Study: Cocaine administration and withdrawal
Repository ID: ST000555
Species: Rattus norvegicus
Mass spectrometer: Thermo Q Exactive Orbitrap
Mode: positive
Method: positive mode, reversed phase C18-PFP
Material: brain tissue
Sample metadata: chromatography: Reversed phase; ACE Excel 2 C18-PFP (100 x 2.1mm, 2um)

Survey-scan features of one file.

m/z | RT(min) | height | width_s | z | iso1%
360.9 | 0.68 | 3.6e4 | 3 | - | -
331.2 | 0.68 | 3.3e4 | 1 | - | -
376.7 | 0.69 | 1.0e5 | 2 | - | -
471.9 | 0.69 | 9.5e4 | 2 | - | -
183.1 | 0.69 | 8.3e4 | 2 | - | -
187.2 | 0.69 | 8.0e4 | 4 | - | -
202.0 | 0.69 | 7.3e4 | 3 | - | -
481.8 | 0.69 | 5.5e4 | 2 | 1 | 22
383.1 | 0.69 | 5.1e4 | 3 | - | -
199.1 | 0.69 | 5.0e4 | 3 | - | -
343.9 | 0.69 | 4.3e4 | 2 | - | -
320.0 | 0.69 | 4.2e4 | 3 | - | -
201.2 | 0.69 | 3.6e4 | 3 | - | -
200.2 | 0.69 | 3.1e4 | 6 | - | -
101.2 | 0.69 | 2.9e4 | 4 | - | -
383.8 | 0.70 | 1.2e5 | 2 | 1 | 24
159.1 | 0.70 | 8.7e4 | 2 | 1 | 17
261.1 | 0.70 | 8.6e4 | 2 | - | -
268.1 | 0.70 | 7.2e4 | 2 | - | -
458.6 | 0.70 | 6.9e4 | 2 | 1 | 22
352.9 | 0.70 | 5.7e4 | 3 | - | -
490.0 | 0.70 | 4.1e4 | 2 | - | -
455.0 | 0.71 | 9.0e4 | 3 | - | -
432.2 | 0.71 | 5.8e4 | 2 | - | -
529.9 | 0.71 | 4.9e4 | 2 | - | -
304.2 | 0.71 | 4.5e4 | 2 | 1 | 22
262.1 | 0.71 | 4.5e4 | 2 | - | -
522.7 | 0.71 | 4.4e4 | 2 | 1 | 26
135.1 | 0.71 | 3.8e4 | 3 | - | -
490.2 | 0.71 | 3.4e4 | 5 | - | -
175.2 | 0.71 | 1.1e5 | 2 | - | -
270.9 | 0.71 | 6.6e4 | 5 | - | -
627.7 | 0.71 | 5.2e4 | 2 | 1 | 22
636.6 | 0.71 | 4.7e4 | 2 | 1 | 23
489.2 | 0.71 | 4.0e4 | 3 | - | -
612.8 | 0.71 | 3.8e4 | 4 | - | -
880.6 | 0.72 | 1.2e5 | 2 | 1 | 34
283.0 | 0.72 | 1.0e5 | 3 | - | -
195.0 | 0.72 | 7.0e4 | 4 | - | -
781.9 | 0.72 | 6.5e4 | 2 | - | -
182.1 | 0.72 | 6.2e4 | 3 | - | -
774.4 | 0.72 | 5.4e4 | 3 | - | -
796.8 | 0.72 | 5.1e4 | 4 | 1 | 49
359.4 | 0.72 | 4.6e4 | 2 | - | -
879.7 | 0.72 | 4.4e4 | 2 | - | -
666.8 | 0.72 | 3.4e4 | 2 | - | -
272.2 | 0.72 | 3.2e4 | 2 | - | -
978.2 | 0.72 | 3.0e4 | 3 | - | -
342.8 | 0.72 | 1.2e5 | 2 | - | -
701.9 | 0.72 | 8.4e4 | 2 | 1 | 17
698.8 | 0.72 | 5.0e4 | 2 | - | -
446.1 | 0.72 | 4.1e4 | 2 | - | -
434.6 | 0.72 | 3.3e4 | 2 | - | -
207.0 | 0.73 | 7.9e4 | 2 | - | -
701.6 | 0.73 | 4.0e4 | 4 | 1 | 35
799.6 | 0.73 | 2.9e4 | 3 | 1 | 38
336.9 | 0.74 | 1.2e5 | 2 | 1 | 19
503.8 | 0.74 | 4.4e4 | 3 | - | -
555.7 | 0.74 | 3.3e4 | 2 | 1 | 52
450.0 | 0.74 | 3.2e4 | 2 | - | -
472.2 | 0.74 | 3.0e4 | 2 | - | -
288.0 | 0.75 | 1.0e5 | 2 | - | -
177.0 | 0.75 | 8.1e4 | 3 | - | -
95.2 | 0.75 | 7.7e4 | 9 | - | -
126.0 | 0.75 | 5.8e4 | 7 | - | -
343.1 | 0.75 | 4.3e4 | 4 | - | -
944.8 | 0.75 | 4.2e4 | 3 | - | -
846.7 | 0.75 | 3.3e4 | 1 | 1 | 81
417.0 | 0.75 | 3.0e4 | 4 | - | -
112.0 | 0.75 | 6.6e4 | 9 | - | -
238.1 | 0.75 | 5.9e4 | 7 | - | -
161.2 | 0.75 | 5.0e4 | 4 | - | -
213.2 | 0.75 | 3.9e4 | 6 | - | -
239.1 | 0.75 | 3.1e4 | 2 | - | -
295.9 | 0.75 | 2.9e4 | 2 | - | -
190.2 | 0.76 | 1.1e5 | 3 | - | -
223.1 | 0.76 | 3.8e4 | 7 | - | -
700.7 | 0.76 | 3.2e4 | 3 | - | -
220.2 | 0.76 | 2.8e4 | 3 | - | -
247.1 | 0.77 | 7.3e4 | 4 | - | -
113.1 | 0.77 | 3.5e4 | 14 | - | -
219.1 | 0.77 | 3.3e4 | 4 | - | -
235.2 | 0.77 | 7.0e4 | 2 | - | -
450.7 | 0.77 | 5.5e4 | 2 | 1 | 14
302.0 | 0.77 | 5.0e4 | 7 | - | -
266.2 | 0.77 | 4.4e4 | 3 | - | -
101.2 | 0.77 | 3.5e4 | 11 | - | -
124.3 | 0.78 | 1.1e5 | 9 | - | -
426.9 | 0.78 | 1.1e5 | 2 | 1 | 45
525.1 | 0.78 | 7.1e4 | 3 | - | -
189.2 | 0.78 | 5.4e4 | 2 | - | -
605.9 | 0.78 | 5.3e4 | 2 | - | -
369.7 | 0.78 | 4.8e4 | 2 | - | -
217.1 | 0.78 | 3.6e4 | 6 | - | -
704.8 | 0.78 | 3.2e4 | 3 | - | -
155.1 | 0.78 | 3.2e4 | 12 | - | -
276.2 | 0.78 | 2.8e4 | 4 | - | -
525.8 | 0.79 | 1.0e5 | 2 | 1 | 21
856.6 | 0.79 | 8.0e4 | 3 | 1 | 44
676.8 | 0.79 | 4.8e4 | 5 | - | -
